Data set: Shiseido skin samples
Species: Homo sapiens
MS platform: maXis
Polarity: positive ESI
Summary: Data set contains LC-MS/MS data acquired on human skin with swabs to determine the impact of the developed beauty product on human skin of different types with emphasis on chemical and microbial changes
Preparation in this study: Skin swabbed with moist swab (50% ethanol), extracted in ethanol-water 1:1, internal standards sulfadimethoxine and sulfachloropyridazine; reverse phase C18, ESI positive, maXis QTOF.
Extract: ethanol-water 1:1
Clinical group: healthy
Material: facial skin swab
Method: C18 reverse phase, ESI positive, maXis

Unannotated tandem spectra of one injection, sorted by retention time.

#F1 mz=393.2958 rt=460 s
w below 5%: m/z 391.317 / 389.255 / 372.205 / 327.213 / 307.223 / 284.269 / 190.993 / 170.985
m 5-20%: m/z 391.235 / 354.189 / 353.371 / 255.227 / 121.098
vs above 50% of base peak: m/z 393.298

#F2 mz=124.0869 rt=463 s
m 5-20%: m/z 84.084
vs above 50% of base peak: m/z 124.087

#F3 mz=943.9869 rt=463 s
w below 5%: m/z 877.375 / 594.648 / 500.057 / 133.086
m 5-20%: m/z 941.042 / 940.647 / 940.459 / 939.675 / 872.367 / 862.484 / 851.435 / 824.498 / 694.685 / 693.942 / 671.430 / 644.364 / 616.714 / 613.232 / 609.304 / 575.359 / 511.382 / 461.281 / 405.085 / 400.323 / 391.215 / 373.187 / 350.818 / 322.207 / 310.317 / 299.261 / 283.260 / 184.076 / 103.078 / 91.060
s 20-50%: m/z 941.643
vs above 50% of base peak: m/z 943.994

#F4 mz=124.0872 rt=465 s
m 5-20%: m/z 123.091
vs above 50% of base peak: m/z 124.087

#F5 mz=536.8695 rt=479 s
m 5-20%: m/z 528.851 / 528.346 / 526.274 / 517.414 / 516.183 / 497.291 / 481.209 / 425.758 / 344.809 / 315.688 / 309.282 / 302.824 / 189.011 / 175.990 / 133.087 / 89.053
s 20-50%: m/z 535.339 / 513.329 / 485.320 / 479.361 / 312.294 / 245.991 / 177.112 / 89.090
vs above 50% of base peak: m/z 311.293

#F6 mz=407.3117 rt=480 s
w below 5%: m/z 405.336 / 283.838 / 271.244 / 240.886 / 228.025 / 101.067
m 5-20%: m/z 325.169 / 265.873 / 232.923 / 149.133
s 20-50%: m/z 140.035
vs above 50% of base peak: m/z 407.312

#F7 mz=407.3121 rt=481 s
w below 5%: m/z 402.809 / 256.917
m 5-20%: m/z 383.198 / 257.031 / 201.865 / 140.037 / 136.091 / 109.095
vs above 50% of base peak: m/z 407.312

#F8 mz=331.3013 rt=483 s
w below 5%: m/z 215.021
m 5-20%: m/z 329.250 / 329.197 / 314.123 / 313.293 / 284.821 / 107.070 / 95.014 / 93.034 / 83.082
s 20-50%: m/z 314.304
vs above 50% of base peak: m/z 331.301

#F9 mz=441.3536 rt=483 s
w below 5%: m/z 439.711
m 5-20%: m/z 439.326 / 384.968 / 362.706 / 314.806 / 311.301 / 306.891 / 302.824 / 244.012 / 174.984 / 162.057
vs above 50% of base peak: m/z 441.349

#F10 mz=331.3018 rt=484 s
m 5-20%: m/z 329.230 / 308.902 / 291.236 / 286.822 / 272.168 / 266.837 / 173.035 / 164.116 / 121.078 / 106.035
vs above 50% of base peak: m/z 331.300

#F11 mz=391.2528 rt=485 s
m 5-20%: m/z 348.141 / 311.167 / 308.094 / 292.117 / 237.062
s 20-50%: m/z 389.260 / 349.146 / 307.252 / 297.286 / 297.077 / 278.090 / 274.159 / 261.150 / 259.088 / 242.141 / 239.132 / 239.062 / 233.030 / 219.050 / 219.030 / 203.096 / 198.118 / 180.984
vs above 50% of base peak: m/z 275.075 / 202.101

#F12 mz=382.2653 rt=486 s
m 5-20%: m/z 331.298 / 331.184 / 211.203 / 201.079 / 195.108 / 172.092
s 20-50%: m/z 346.232 / 327.118 / 229.150 / 209.124 / 143.106
vs above 50% of base peak: m/z 382.266

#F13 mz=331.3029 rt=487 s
m 5-20%: m/z 311.859 / 285.815 / 277.875 / 258.269 / 252.280
s 20-50%: m/z 313.291 / 313.190 / 312.302 / 275.252 / 201.089
vs above 50% of base peak: m/z 331.306

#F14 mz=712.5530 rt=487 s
s 20-50%: m/z 710.463 / 709.169 / 677.474 / 659.609 / 618.847 / 613.246 / 564.450 / 551.382 / 505.326 / 446.964 / 412.764 / 337.099 / 303.811 / 186.928 / 157.127
vs above 50% of base peak: m/z 695.529 / 669.374 / 616.891 / 594.361 / 575.500 / 574.047 / 524.651 / 512.190 / 491.275 / 478.667 / 437.346 / 431.305 / 391.302 / 351.268 / 326.856 / 309.287 / 293.851 / 239.240 / 221.179 / 147.102 / 133.082

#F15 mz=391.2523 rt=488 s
s 20-50%: m/z 388.100 / 374.340 / 359.291 / 331.145 / 325.194 / 312.190 / 310.189 / 306.037 / 297.278 / 291.100 / 289.098 / 277.108 / 277.074 / 276.069 / 275.160 / 274.160 / 259.077 / 252.068 / 240.916 / 240.056 / 238.136 / 235.048 / 234.062 / 222.050 / 220.057 / 219.053 / 217.040 / 214.040 / 208.038 / 202.109 / 167.073 / 162.990
vs above 50% of base peak: m/z 391.250 / 363.168 / 349.160 / 237.062

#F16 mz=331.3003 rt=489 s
m 5-20%: m/z 329.195 / 329.152 / 308.891 / 295.914 / 284.805 / 257.257 / 149.065 / 115.024 / 111.085 / 103.077
s 20-50%: m/z 313.297 / 117.071
vs above 50% of base peak: m/z 331.301

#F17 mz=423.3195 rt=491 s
w below 5%: m/z 407.309 / 402.229 / 396.833 / 382.233 / 359.198 / 237.908 / 203.014
m 5-20%: m/z 402.191 / 401.157 / 400.234 / 397.229 / 377.215 / 342.227 / 275.209 / 242.844 / 237.114 / 171.002 / 167.036 / 145.015
s 20-50%: m/z 421.328 / 395.231
vs above 50% of base peak: m/z 423.318

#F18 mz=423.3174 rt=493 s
w below 5%: m/z 406.980 / 403.170 / 396.240
m 5-20%: m/z 421.287 / 405.389 / 402.232 / 400.729 / 400.232 / 397.223 / 395.234 / 386.132 / 378.221 / 377.211 / 365.139 / 342.204 / 235.046 / 217.040 / 209.081 / 205.021 / 203.016 / 191.021 / 177.986 / 175.004 / 170.995 / 168.038 / 158.995 / 123.010 / 117.986
s 20-50%: m/z 423.323
vs above 50% of base peak: m/z 421.333

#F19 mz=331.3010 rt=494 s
m 5-20%: m/z 308.899 / 234.060 / 230.890 / 191.021
s 20-50%: m/z 311.235 / 284.816 / 224.030 / 150.063
vs above 50% of base peak: m/z 331.298 / 313.292

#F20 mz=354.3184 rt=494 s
m 5-20%: m/z 352.219 / 338.871 / 313.323 / 310.314 / 308.263 / 286.987 / 284.129 / 282.871 / 209.185 / 199.164 / 165.089 / 135.970 / 129.087 / 99.094
s 20-50%: m/z 337.324 / 314.307 / 265.254 / 195.216 / 194.133 / 175.137 / 167.145 / 135.084 / 113.079 / 109.101
vs above 50% of base peak: m/z 331.305

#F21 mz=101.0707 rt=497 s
vs above 50% of base peak: m/z 101.070

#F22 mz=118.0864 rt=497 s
m 5-20%: m/z 99.511
vs above 50% of base peak: m/z 118.084

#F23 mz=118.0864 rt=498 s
s 20-50%: m/z 92.502
vs above 50% of base peak: m/z 118.088

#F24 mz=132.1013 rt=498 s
w below 5%: m/z 111.017
m 5-20%: m/z 115.963
s 20-50%: m/z 116.970
vs above 50% of base peak: m/z 132.104 / 86.096

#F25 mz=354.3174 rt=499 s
w below 5%: m/z 294.288
m 5-20%: m/z 352.173 / 349.326 / 295.277 / 291.856 / 254.289 / 162.906 / 147.066 / 117.074 / 111.060
s 20-50%: m/z 332.306 / 314.294 / 305.868 / 298.843 / 218.937 / 79.021
vs above 50% of base peak: m/z 331.305 / 313.294

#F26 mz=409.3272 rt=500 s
w below 5%: m/z 404.977
m 5-20%: m/z 390.820 / 352.750 / 338.126 / 325.909 / 306.890 / 241.880 / 239.104 / 172.995
vs above 50% of base peak: m/z 409.328

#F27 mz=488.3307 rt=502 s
m 5-20%: m/z 486.112 / 473.317 / 426.833 / 305.130 / 186.116
s 20-50%: m/z 422.244 / 377.212 / 361.181 / 233.120 / 133.069 / 100.109 / 83.071
vs above 50% of base peak: m/z 488.328 / 101.071

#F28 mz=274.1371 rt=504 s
m 5-20%: m/z 239.990
s 20-50%: m/z 208.964 / 182.182
vs above 50% of base peak: m/z 205.090 / 193.158

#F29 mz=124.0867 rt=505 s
w below 5%: m/z 83.064
vs above 50% of base peak: m/z 124.087

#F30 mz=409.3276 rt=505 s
m 5-20%: m/z 340.239 / 312.783 / 289.918 / 281.201 / 203.148 / 103.977
s 20-50%: m/z 102.060 / 99.116
vs above 50% of base peak: m/z 409.323

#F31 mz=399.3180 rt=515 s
m 5-20%: m/z 369.205
s 20-50%: m/z 382.260 / 379.913 / 379.306 / 377.963 / 352.797 / 257.208 / 239.062 / 234.125 / 224.071 / 206.907 / 131.104
vs above 50% of base peak: m/z 381.330 / 355.218 / 325.305 / 309.248 / 268.095 / 248.193 / 240.106 / 233.163 / 217.178 / 172.035 / 145.120 / 143.108 / 109.100 / 90.972

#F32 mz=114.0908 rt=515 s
m 5-20%: m/z 114.306 / 113.047
vs above 50% of base peak: m/z 114.091

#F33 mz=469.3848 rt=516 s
w below 5%: m/z 284.847
m 5-20%: m/z 467.377 / 451.353 / 443.132 / 424.725 / 424.417 / 403.955 / 340.847 / 289.254 / 284.807 / 218.951 / 184.074 / 178.896 / 177.031 / 101.059
vs above 50% of base peak: m/z 469.387

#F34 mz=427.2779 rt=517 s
w below 5%: m/z 226.943
m 5-20%: m/z 407.265 / 380.823 / 364.186 / 364.145 / 346.218 / 317.818 / 301.285 / 291.116 / 289.089 / 284.803 / 283.284 / 275.170 / 248.206 / 243.168 / 219.057 / 217.032 / 177.025 / 170.154
s 20-50%: m/z 311.188
vs above 50% of base peak: m/z 425.360

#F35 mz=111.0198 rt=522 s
vs above 50% of base peak: m/z 109.023 / 88.004

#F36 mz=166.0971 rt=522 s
s 20-50%: m/z 125.091 / 124.084
vs above 50% of base peak: m/z 166.095

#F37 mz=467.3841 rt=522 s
m 5-20%: m/z 422.791 / 404.245 / 332.053 / 303.891 / 134.844
s 20-50%: m/z 465.373 / 424.728 / 418.151 / 302.816 / 210.181
vs above 50% of base peak: m/z 467.384

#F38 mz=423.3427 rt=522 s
w below 5%: m/z 418.799
m 5-20%: m/z 421.330 / 407.389 / 401.287 / 385.235 / 379.781 / 370.699 / 360.854 / 307.074 / 291.083 / 254.246 / 216.920 / 121.101
s 20-50%: m/z 284.809
vs above 50% of base peak: m/z 423.343

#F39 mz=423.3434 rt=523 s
m 5-20%: m/z 409.401 / 406.293 / 344.066 / 310.827 / 285.019 / 277.051 / 268.872 / 241.938 / 90.974
vs above 50% of base peak: m/z 423.345

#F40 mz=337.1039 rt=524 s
vs above 50% of base peak: m/z 329.881 / 255.874 / 153.982 / 140.074 / 94.067
